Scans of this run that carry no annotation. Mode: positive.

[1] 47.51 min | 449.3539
strong (>30%): 141.0233 142.0484 289.1930 290.1418 291.1038
medium (5-30%): 85.0294 86.0688 99.0940 100.0686 143.0355 148.9569 308.1645 309.1694 431.4084

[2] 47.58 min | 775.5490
strong (>30%): 184.0736
medium (5-30%): 185.0773 339.2894
weak (<5%): 98.9834 246.9221 314.1200 467.8307 532.9520 650.7042 657.1998 670.4774 726.7151 748.6278 753.1473

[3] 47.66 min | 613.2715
strong (>30%): 239.1544 327.2672 596.1505
medium (5-30%): 339.9546 594.7500
weak (<5%): 203.1141 221.2079 269.1649 271.2692 287.2083 327.9395 343.3173 381.3949 593.9164

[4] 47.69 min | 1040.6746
strong (>30%): 1022.6837
medium (5-30%): 518.5618 536.6727 554.6785 698.5020 860.8256 878.6615 955.5650
weak (<5%): 535.8105 625.6895 820.7653 834.7632 996.4806 1008.9708

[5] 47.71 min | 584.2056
strong (>30%): 237.0797 238.0803 239.0764
medium (5-30%): 311.0982 313.0961
weak (<5%): 163.0615 312.0993

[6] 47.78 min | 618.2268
strong (>30%): 599.5827 600.6314
medium (5-30%): 281.1201 325.1819 335.3439 336.4031 492.3157 506.3772 541.6630 558.6674 572.3598 582.4910 583.5861 601.4808

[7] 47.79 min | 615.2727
strong (>30%): 327.3244 328.3809 597.7362 598.4174
medium (5-30%): 239.2633 240.2891 241.2575 340.0396 342.1024 606.2833
weak (<5%): 270.2640 329.2932 596.4421 607.2308

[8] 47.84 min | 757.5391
strong (>30%): 155.0107 184.0739 339.2895
medium (5-30%): 113.9699 121.1005 144.8403 166.0871 195.0034 247.2415 265.2522 289.1558 405.4709 609.3503 622.9979

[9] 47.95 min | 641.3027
strong (>30%): 517.5952 581.4703 623.4877 624.6796
medium (5-30%): 195.0318 353.3717 395.3276 467.2321 495.5314 553.5255 583.6126 585.5502 596.5236 605.8348

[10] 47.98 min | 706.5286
strong (>30%): 183.9404
medium (5-30%): 184.9574 185.9622
weak (<5%): 450.2684 466.3026 478.3181 688.6935 689.6404

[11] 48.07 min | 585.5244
strong (>30%): 269.2920 270.2354 530.3699
medium (5-30%): 203.1128 204.1108 281.3079 282.3170 288.2952 300.3123 474.4057 529.4081 541.2474 568.5512 569.4476

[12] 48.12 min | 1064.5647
strong (>30%): 739.8879 902.1053 1020.5289 1045.9747 1059.5968
medium (5-30%): 529.5305 711.4432 723.4714 732.9684 871.5372 918.6741 982.6776 1001.3978 1006.7443

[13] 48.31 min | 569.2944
strong (>30%): 457.1697
medium (5-30%): 401.1074 513.2324
weak (<5%): 345.0447

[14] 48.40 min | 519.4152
strong (>30%): 501.5973
medium (5-30%): 251.2165 263.3121 443.5000 459.4724 461.4471 474.5614 502.5252 510.5430
weak (<5%): 197.1273 262.2782 391.4424 463.4430 491.6726

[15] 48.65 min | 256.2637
strong (>30%): 239.2526
medium (5-30%): 74.0337 99.0070 102.1369 142.0400 157.0841 159.1653 165.1974 187.2262 197.1927 210.2438 215.2553 220.2052 228.1461

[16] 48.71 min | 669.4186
strong (>30%): 295.2897 611.5338 624.5421 651.6144 652.4766
medium (5-30%): 364.7053 485.2885 516.5209 531.5599 556.5175 568.4532 609.6898 613.3389 633.6830

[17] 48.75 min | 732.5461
strong (>30%): 183.9796
medium (5-30%): 184.9600 186.0106
weak (<5%): 714.6495 715.5118

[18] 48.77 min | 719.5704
strong (>30%): 183.9772
medium (5-30%): 701.6164
weak (<5%): 719.5728

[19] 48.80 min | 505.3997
strong (>30%): 487.5597 488.5865
medium (5-30%): 283.2349 423.4689 459.5603 460.5002 497.1351
weak (<5%): 177.1832 278.2620 282.2103 339.2332 387.3143 441.2329 445.8904

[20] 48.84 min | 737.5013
strong (>30%): 184.0109 596.5734 677.6890 678.5571 718.7393 719.6320
medium (5-30%): 456.4570 551.4311 552.5696 595.5947 612.5901 639.4432 665.8105 720.6201

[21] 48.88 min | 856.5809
strong (>30%): 184.0416
medium (5-30%): 185.0143 186.0432 496.5511 521.1185 596.6353 759.7556 769.5963 780.4592 796.3672 829.8597 833.2155 838.7579 839.7473

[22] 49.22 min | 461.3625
strong (>30%): 99.0565 141.0319 155.0672 289.0583 303.0899 307.1223
medium (5-30%): 85.0322 113.0423 148.9191 321.2038
weak (<5%): 83.0241 166.9914 287.0478 300.9660

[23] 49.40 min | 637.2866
strong (>30%): 449.1318 637.2882
medium (5-30%): 99.0263 147.1172 260.9752 393.0659 581.2434
weak (<5%): 181.0087 189.1643 197.0036 255.0249 311.0872 369.1652 525.1805

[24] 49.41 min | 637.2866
strong (>30%): 449.1244 581.2906
medium (5-30%): 313.1669 369.1524 371.1227 393.0912 450.2323 525.2692 579.6511 619.5728
weak (<5%): 158.9615 254.9813 257.0775 367.2465

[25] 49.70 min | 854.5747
strong (>30%): 184.0036 767.7177 794.5838 795.6733 836.5711
medium (5-30%): 455.5352 518.7649 655.6781 669.7054 671.8413 760.4499 796.7300 819.8597 837.7099

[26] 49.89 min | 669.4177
strong (>30%): 611.4788
medium (5-30%): 185.0100 250.2426 264.2641 485.6516 488.7856 587.6129 633.5958 651.4714 652.4906
weak (<5%): 283.1469 539.4223 606.6201 661.2819

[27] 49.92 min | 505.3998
strong (>30%): 487.4232
medium (5-30%): 387.2533 432.7966 445.4825 447.4193 460.3396 488.5351 489.2691 496.8131 497.4664
weak (<5%): 151.1855 179.0726 311.1006 463.3459

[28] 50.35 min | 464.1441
strong (>30%): 343.0156 361.0266 431.0848
medium (5-30%): 112.8472 149.0457 151.0416 168.9145 172.0432 320.9337 341.0148 342.0198 359.0293 360.0280
weak (<5%): 394.0369

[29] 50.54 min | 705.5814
strong (>30%): 184.0189
medium (5-30%): 184.9912 686.6719 687.6548
weak (<5%): 185.9706

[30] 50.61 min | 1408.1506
strong (>30%): 703.7682 704.6412 886.8621 887.6981
medium (5-30%): 705.5790 888.6143
weak (<5%): 367.1152 685.6413 686.7378 717.6279 718.6674 807.7533 886.1368

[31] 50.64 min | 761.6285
strong (>30%): 184.0400
medium (5-30%): 185.0310 496.5365 576.6279 703.7343 743.8315
weak (<5%): 479.5234 505.2102 561.7417 575.5176 633.2297 702.6396 718.8208 744.7559

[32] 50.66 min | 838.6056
strong (>30%): 653.6039
medium (5-30%): 627.5485 651.5832 652.5912
weak (<5%): 639.4411 697.4601 740.6974 779.8207 780.6973 820.7547

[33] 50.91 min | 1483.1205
strong (>30%): 703.7571 780.6439 963.6852
weak (<5%): 596.6611 685.7926 702.9833 717.8740 726.8995 781.2557 794.7190 883.7993 904.6782 964.2957 1424.2101

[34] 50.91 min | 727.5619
strong (>30%): 544.4978 668.4905
medium (5-30%): 146.9820 542.4919 543.4953 667.4870 727.5650
weak (<5%): 522.5145 666.4821

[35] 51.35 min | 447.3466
strong (>30%): 141.0083 289.0481 307.1319
medium (5-30%): 85.0317 99.0475 148.9125
weak (<5%): 83.0429 166.9602 287.0130 429.4839 431.1690

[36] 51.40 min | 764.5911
strong (>30%): 624.5769 707.6117
medium (5-30%): 183.9876 580.6334 623.6021 667.5256 706.8150
weak (<5%): 185.0895 578.7514 579.6149 706.0212

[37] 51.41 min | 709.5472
strong (>30%): 184.0739 185.0774
medium (5-30%): 186.0782
weak (<5%): 124.9997 187.0818

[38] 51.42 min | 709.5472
strong (>30%): 183.9959 184.9938
medium (5-30%): 185.9933
weak (<5%): 187.0023

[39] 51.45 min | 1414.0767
strong (>30%): 706.6752 707.6010
medium (5-30%): 708.5708 720.6324 721.6395 890.6853
weak (<5%): 722.6318 791.6757 792.6951 889.6974 891.6715 1354.0447 1355.0587

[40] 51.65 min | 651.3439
strong (>30%): 295.2481 321.9884 634.2515
medium (5-30%): 277.2111 341.3747 632.9623
weak (<5%): 151.1540 181.1260 195.1573 312.2354 595.4985 631.5880

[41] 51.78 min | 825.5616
strong (>30%): 459.2372 487.2856
medium (5-30%): 339.3181 367.3843 807.5586
weak (<5%): 361.3163 389.2569 441.3419 469.3533 626.6257 640.6104 724.5491

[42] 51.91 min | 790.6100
strong (>30%): 605.6136 732.6117
medium (5-30%): 183.9420 604.6029 649.5905 692.5998 731.6937
weak (<5%): 591.6642 603.6012 730.5624 772.7025

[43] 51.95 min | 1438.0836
strong (>30%): 706.5746 732.6163
medium (5-30%): 720.6497 746.6387 889.6875 915.6714 1379.0776
weak (<5%): 707.1914 733.7548 791.6942 817.7411 916.7189 917.6971

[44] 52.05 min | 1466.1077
strong (>30%): 732.5744 733.5894
medium (5-30%): 734.5759 746.6151 747.6167 748.5956 916.6621
weak (<5%): 818.7650 915.6733 917.5880 1406.0624 1407.1096

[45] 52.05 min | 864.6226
strong (>30%): 522.5255
medium (5-30%): 91.0637 157.9702 158.8909 184.0726 209.9893 256.2627 284.2961 302.3059 439.6879 540.5220 653.5482
weak (<5%): 552.9931

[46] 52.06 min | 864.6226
strong (>30%): 540.6050
medium (5-30%): 522.6175 653.5812 679.7033 702.5950 806.6797
weak (<5%): 805.6655 846.7756

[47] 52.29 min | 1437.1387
strong (>30%): 705.6163 732.6115 915.6328
medium (5-30%): 746.6440
weak (<5%): 703.6823 719.6902 733.5918 835.7601 856.6394 888.8049 916.6580 1378.0159

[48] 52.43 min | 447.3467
strong (>30%): 141.0208 289.0625 307.1625
medium (5-30%): 85.0444 99.0587 148.9442
weak (<5%): 83.0827 166.9933 286.7828 429.4186 430.9860

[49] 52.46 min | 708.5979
strong (>30%): 184.0736 185.0772
medium (5-30%): 186.0779
weak (<5%): 125.0000 187.0819

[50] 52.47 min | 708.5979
strong (>30%): 183.9936 184.9846
medium (5-30%): 185.9754
weak (<5%): 186.9478 689.6025 690.7009

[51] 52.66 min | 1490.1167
strong (>30%): 732.6638 758.6406
medium (5-30%): 746.6826 772.6793 915.6835 941.7019 1431.2378
weak (<5%): 817.8652 843.8440

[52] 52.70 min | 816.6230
strong (>30%): 184.0530 631.6365 758.6944
medium (5-30%): 629.6896 630.7065 675.7491 718.6865 757.5931 798.7820 799.7844
weak (<5%): 605.6588 633.4438 756.5957 785.2060

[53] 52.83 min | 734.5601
strong (>30%): 183.9792
medium (5-30%): 184.9781 185.9841
weak (<5%): 350.3702

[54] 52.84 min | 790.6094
strong (>30%): 184.0179 732.6467
medium (5-30%): 591.6454 605.7009 649.5982 692.6776
weak (<5%): 309.3663 506.5162 524.4562 603.7177 604.8212 730.7131 733.6973 772.7844

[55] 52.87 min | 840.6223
strong (>30%): 655.6643 782.7606
medium (5-30%): 629.4916 641.6523 653.8053 654.8138 699.7057 781.5856
weak (<5%): 627.7986 657.4426 667.5101 743.4715 822.8485 840.6212

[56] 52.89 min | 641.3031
strong (>30%): 267.1688 624.2023
medium (5-30%): 340.0219 622.8123
weak (<5%): 137.0227 165.1315 249.2644 621.5585

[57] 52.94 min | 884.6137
strong (>30%): 476.5155 504.4896 605.6316 630.4402 794.5442 824.6489 842.5483
medium (5-30%): 479.4476 627.6235 642.4095 685.7611 825.7938 865.8956 866.8716

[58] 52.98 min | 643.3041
strong (>30%): 267.2460 626.3492
medium (5-30%): 268.3040 269.2759 341.2281 342.0635 625.7034
weak (<5%): 137.1225 289.2249 340.0479 359.3372 479.5269 623.7243 624.7996

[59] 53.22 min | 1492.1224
strong (>30%): 732.6665 733.6591 758.6760 759.6812 760.6758
medium (5-30%): 734.6926 746.6582 747.6938 772.6932 773.7135 774.6852 916.8101 942.7574 1433.2572

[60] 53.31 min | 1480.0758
strong (>30%): 720.6106 721.6143 722.6775 758.6919 759.7738 760.7095 761.7591
medium (5-30%): 723.7911 735.7792 767.6856 773.7875 942.7133 943.7498 1422.0304

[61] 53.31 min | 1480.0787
strong (>30%): 184.0737
medium (5-30%): 125.0000 185.0773
weak (<5%): 98.9841 412.6812 492.9746 649.4419 650.7991 726.1326 752.4441 763.7549 945.7302 1103.0192 1127.9536

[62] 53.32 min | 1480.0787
strong (>30%): 720.6618 721.6941 722.6855 758.6686 759.7177 760.6741
medium (5-30%): 734.8182 735.7853 736.7587 772.6685 773.8419 774.7068 942.7479 1421.1854

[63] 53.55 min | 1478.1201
strong (>30%): 720.6078 721.6052 758.6210 759.6451
medium (5-30%): 734.6452 735.6329 772.6503 773.6956 942.7897 1420.0470
weak (<5%): 746.6998 903.7750 904.6886 941.7881

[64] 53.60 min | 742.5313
strong (>30%): 184.0736
medium (5-30%): 146.9820 313.2742 314.2776 315.2805 537.4886 559.4697 601.5110 683.4633
weak (<5%): 95.0854 203.1801 599.5054 600.5082 742.5359

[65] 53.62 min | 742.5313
strong (>30%): 601.5721 683.5090
medium (5-30%): 183.9826 599.5905 600.7397
weak (<5%): 559.5365 602.1798

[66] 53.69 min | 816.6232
strong (>30%): 184.0736
medium (5-30%): 605.5496 631.5629 718.4935
weak (<5%): 155.0608 185.0775 209.9336 212.1576 240.8345 241.9751 297.0122 317.2014 499.4166 652.5764

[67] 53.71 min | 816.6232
strong (>30%): 605.6384 631.6906
medium (5-30%): 184.0258 630.6922 675.6947 718.5954 757.5623 758.6577
weak (<5%): 617.7532 629.7221 798.8148 799.7021

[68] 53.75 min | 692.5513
strong (>30%): 184.0288
medium (5-30%): 185.0146 186.0122
weak (<5%): 450.4977 451.3676 452.4018 551.6061

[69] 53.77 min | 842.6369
strong (>30%): 183.9722 657.6199
medium (5-30%): 655.6300 656.6602 783.6454 784.6835 824.6586
weak (<5%): 464.4402 556.4965 631.6548 643.6470 744.8367 782.6310 799.6313

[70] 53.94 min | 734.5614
strong (>30%): 183.9791
medium (5-30%): 184.9974 186.0000
weak (<5%): 340.0696 350.2845 496.3209 549.7053 593.6708 636.4365 691.5510 716.6714

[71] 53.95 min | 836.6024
strong (>30%): 183.9867 651.6176
medium (5-30%): 184.9848 749.7111
weak (<5%): 186.0107 207.9441 293.2565 629.6562 738.7615 749.0413 754.6348

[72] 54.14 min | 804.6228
strong (>30%): 605.6737
medium (5-30%): 649.6132 745.6096 746.6933
weak (<5%): 184.0100 604.6783 619.8045 621.5805 744.6612 761.5836

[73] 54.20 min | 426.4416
strong (>30%): 408.4119 409.3459 426.4353
medium (5-30%): 179.0840 181.0751 255.1265 259.1893 322.2461 324.3173 331.1881 354.3168 367.3856 384.3235 417.2686

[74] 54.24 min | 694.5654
strong (>30%): 184.0737
medium (5-30%): 185.0773 186.0780
weak (<5%): 104.1068 124.9999

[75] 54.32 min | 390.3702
strong (>30%): 292.3004 390.3713
weak (<5%): 191.7825 200.1956 251.7928 295.7170 297.9890 335.7478

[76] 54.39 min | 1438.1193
strong (>30%): 692.6688 746.6909
medium (5-30%): 690.6680 691.7874 706.6584 747.7566 760.6925 929.7042 1379.2587
weak (<5%): 704.7155 717.7214 748.8401 761.8571 875.7745

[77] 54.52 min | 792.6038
strong (>30%): 651.6673
medium (5-30%): 184.0381 607.7141
weak (<5%): 605.7206 606.6823 652.2780

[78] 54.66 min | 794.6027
strong (>30%): 183.9744 735.5426
medium (5-30%): 184.9457 611.5704
weak (<5%): 185.9674 483.4594 653.5991

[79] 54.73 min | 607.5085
strong (>30%): 279.2166
medium (5-30%): 265.2944 266.2160 309.1863 551.3415 589.5521
weak (<5%): 135.0227 197.0464 198.9939 261.2436 267.1888 277.2241 281.1523 291.1528

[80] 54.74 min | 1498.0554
strong (>30%): 732.6257 766.7318 792.6960
medium (5-30%): 690.7846 716.7041 730.7109 746.7608 780.6442 782.6592 793.6940 806.7278 808.7997 915.8336 1439.0544

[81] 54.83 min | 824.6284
strong (>30%): 625.6257 639.6086 765.5920 766.6948
medium (5-30%): 183.9839 627.6785 641.5861 683.7512 723.5221 742.6595 806.9208 807.6516
weak (<5%): 623.6155 788.2589

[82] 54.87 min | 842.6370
strong (>30%): 184.0735 659.5293 783.5224
medium (5-30%): 97.1012 146.9818 308.0054 637.5510 657.5731 658.5222
weak (<5%): 209.8408 212.0145 564.4858 580.4174 689.3060

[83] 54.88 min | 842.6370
strong (>30%): 657.7526 783.6373
medium (5-30%): 655.7220 656.7956 659.6794 782.6479 784.7377
weak (<5%): 184.0943 308.1321 464.5343 631.8144 643.7288 658.8323 701.7061

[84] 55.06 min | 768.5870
strong (>30%): 184.0134
medium (5-30%): 184.9718 627.6099 709.5671
weak (<5%): 185.9731 481.4050 482.4653 526.3698 527.4155 528.3884 585.5352 626.6292 670.5363 708.6333

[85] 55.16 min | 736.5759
strong (>30%): 184.0736
medium (5-30%): 185.0771 186.0779
weak (<5%): 124.9999

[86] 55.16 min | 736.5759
strong (>30%): 184.0077
medium (5-30%): 184.9741 185.9835
weak (<5%): 359.2914 378.2538 718.6071

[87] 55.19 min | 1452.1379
strong (>30%): 718.6315 734.5976
medium (5-30%): 717.8201 732.6334 735.5924 748.6122 917.6871 1393.1068
weak (<5%): 692.6212 716.6694 719.5361 760.6750 803.8351 901.6713

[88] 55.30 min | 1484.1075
strong (>30%): 716.6659 718.8398 736.8401 742.7817 768.8167
medium (5-30%): 692.6885 719.7908 724.7876 749.8035 764.8235 766.7153 778.1825 780.8350 782.8140

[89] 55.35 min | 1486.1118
strong (>30%): 718.6632 744.6758 768.6283
medium (5-30%): 726.9410 732.8746 742.7166 756.7347 757.6521 769.4391 794.7317 797.0239 901.7644 951.3043 1427.1874

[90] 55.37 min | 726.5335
strong (>30%): 362.3176 364.3192 365.2944 366.2940
medium (5-30%): 361.3156 363.3506 707.6031 708.6366
weak (<5%): 267.2974 270.2159 601.6393 667.5240

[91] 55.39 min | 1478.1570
strong (>30%): 718.6442 719.6679 760.6965 761.6799
medium (5-30%): 732.7094 733.6982 734.7274 735.6902 744.7085 745.6925 774.7269 775.8005 943.7841 944.6869

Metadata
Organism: Homo sapiens
Mass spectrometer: LTQ Orbitrap Velos
Method: lipidomics, positive mode
Time: 7 hours
Treatment: mock infection
Material: Calu-3 2B4 cells
Title: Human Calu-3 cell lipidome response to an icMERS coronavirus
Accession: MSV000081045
